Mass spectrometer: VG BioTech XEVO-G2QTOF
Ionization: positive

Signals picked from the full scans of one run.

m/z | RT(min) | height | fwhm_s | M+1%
401.157 | 4.36 | 5.5e2 | 12 | 24
265.152 | 4.36 | 2.7e2 | 38 | -
869.335 | 4.36 | 2.4e2 | 9 | -
501.211 | 4.36 | 2.0e2 | 15 | -
141.094 | 4.36 | 2.0e2 | 9 | -
145.099 | 4.36 | 1.4e2 | 9 | -
595.203 | 4.36 | 1.2e2 | 8 | -
620.247 | 4.37 | 5.3e2 | 3 | -
450.119 | 4.39 | 4.6e2 | 5 | -
110.019 | 4.39 | 3.4e2 | 16 | -
223.135 | 4.39 | 3.3e2 | 14 | -
544.220 | 4.39 | 3.1e2 | 4 | -
563.203 | 4.39 | 2.4e2 | 15 | -
678.248 | 4.39 | 1.4e2 | 5 | -
158.961 | 4.41 | 4.8e2 | 54 | -
705.237 | 4.41 | 3.9e2 | 8 | -
852.272 | 4.41 | 3.5e2 | 10 | -
339.108 | 4.41 | 1.5e2 | 24 | -
646.199 | 4.41 | 1.5e2 | 13 | -
724.225 | 4.42 | 3.3e2 | 8 | -
237.183 | 4.42 | 2.2e2 | 6 | -
607.281 | 4.42 | 2.0e2 | 8 | -
870.340 | 4.42 | 1.2e2 | 7 | -
565.206 | 4.46 | 5.2e2 | 16 | -
662.238 | 4.46 | 2.6e2 | 15 | -
217.158 | 4.46 | 2.5e2 | 21 | -
527.200 | 4.47 | 4.6e2 | 16 | -
158.001 | 4.47 | 4.0e2 | 24 | -
181.120 | 4.47 | 3.9e2 | 20 | -
355.106 | 4.47 | 3.1e2 | 15 | -
822.316 | 4.47 | 1.8e2 | 11 | -
689.258 | 4.47 | 1.8e2 | 8 | -
567.208 | 4.47 | 1.3e2 | 8 | -
529.195 | 4.47 | 1.3e2 | 11 | -
491.185 | 4.49 | 1.9e2 | 9 | -
707.229 | 4.51 | 2.8e2 | 11 | -
158.006 | 4.51 | 2.2e2 | 10 | -
253.180 | 4.51 | 1.9e2 | 15 | -
805.319 | 4.51 | 1.7e2 | 10 | -
509.182 | 4.53 | 4.0e2 | 11 | -
528.191 | 4.53 | 3.4e2 | 7 | -
778.269 | 4.53 | 3.1e2 | 12 | -
107.085 | 4.53 | 2.9e2 | 5 | -
622.250 | 4.53 | 2.9e2 | 11 | -
562.186 | 4.53 | 2.8e2 | 13 | -
576.298 | 4.53 | 2.6e2 | 10 | -
780.285 | 4.53 | 1.5e2 | 10 | -
679.234 | 4.55 | 5.8e2 | 13 | -
646.271 | 4.55 | 5.0e2 | 9 | -
607.260 | 4.55 | 4.5e2 | 8 | -
606.246 | 4.55 | 3.8e2 | 8 | -
121.101 | 4.55 | 3.5e2 | 7 | -
164.040 | 4.55 | 3.5e2 | 6 | -
510.185 | 4.55 | 2.6e2 | 15 | -
778.226 | 4.55 | 2.0e2 | 11 | -
122.027 | 4.55 | 1.6e2 | 9 | -
265.181 | 4.59 | 4.2e2 | 15 | -
665.216 | 4.59 | 3.4e2 | 16 | -
207.138 | 4.59 | 2.7e2 | 16 | -
189.129 | 4.59 | 1.4e2 | 9 | -
812.273 | 4.61 | 5.8e2 | 7 | -
339.258 | 4.61 | 2.6e2 | 10 | -
835.284 | 4.62 | 3.2e2 | 6 | -
357.261 | 4.62 | 3.1e2 | 10 | -
489.279 | 4.62 | 1.9e2 | 8 | -
237.184 | 4.62 | 1.8e2 | 16 | -
707.259 | 4.62 | 1.3e2 | 4 | -
613.196 | 4.62 | 1.2e2 | 14 | -
646.260 | 4.63 | 5.6e2 | 5 | -
656.371 | 4.63 | 4.6e2 | 5 | -
644.263 | 4.63 | 3.9e2 | 2 | -
581.201 | 4.63 | 2.2e2 | 5 | -
591.277 | 4.63 | 2.0e2 | 8 | -
112.018 | 4.63 | 1.7e2 | 9 | -
664.287 | 4.63 | 1.7e2 | 5 | -
522.216 | 4.63 | 1.7e2 | 6 | -
435.171 | 4.63 | 1.1e2 | 15 | -
465.186 | 4.64 | 6.1e2 | 9 | -
777.280 | 4.64 | 5.6e2 | 8 | -
119.085 | 4.64 | 5.3e2 | 6 | -
629.151 | 4.64 | 5.1e2 | 4 | -
185.154 | 4.64 | 3.0e2 | 5 | -
511.192 | 4.64 | 2.6e2 | 9 | -
127.038 | 4.64 | 2.4e2 | 12 | -
161.132 | 4.64 | 2.3e2 | 10 | -
677.263 | 4.64 | 2.1e2 | 12 | -
663.365 | 4.64 | 1.8e2 | 9 | -
610.292 | 4.64 | 1.8e2 | 8 | -
684.194 | 4.64 | 1.4e2 | 7 | -
787.321 | 4.64 | 1.2e2 | 9 | -
660.261 | 4.65 | 2.7e2 | 10 | -
666.394 | 4.65 | 1.7e2 | 4 | -
606.289 | 4.67 | 2.7e2 | 15 | -
159.118 | 4.67 | 1.3e2 | 10 | -
630.275 | 4.71 | 5.6e2 | 11 | 62
625.172 | 4.71 | 5.2e2 | 10 | -
235.169 | 4.71 | 2.8e2 | 10 | -
125.095 | 4.71 | 2.5e2 | 10 | -
706.209 | 4.71 | 2.0e2 | 13 | -
233.156 | 4.71 | 2.0e2 | 15 | -
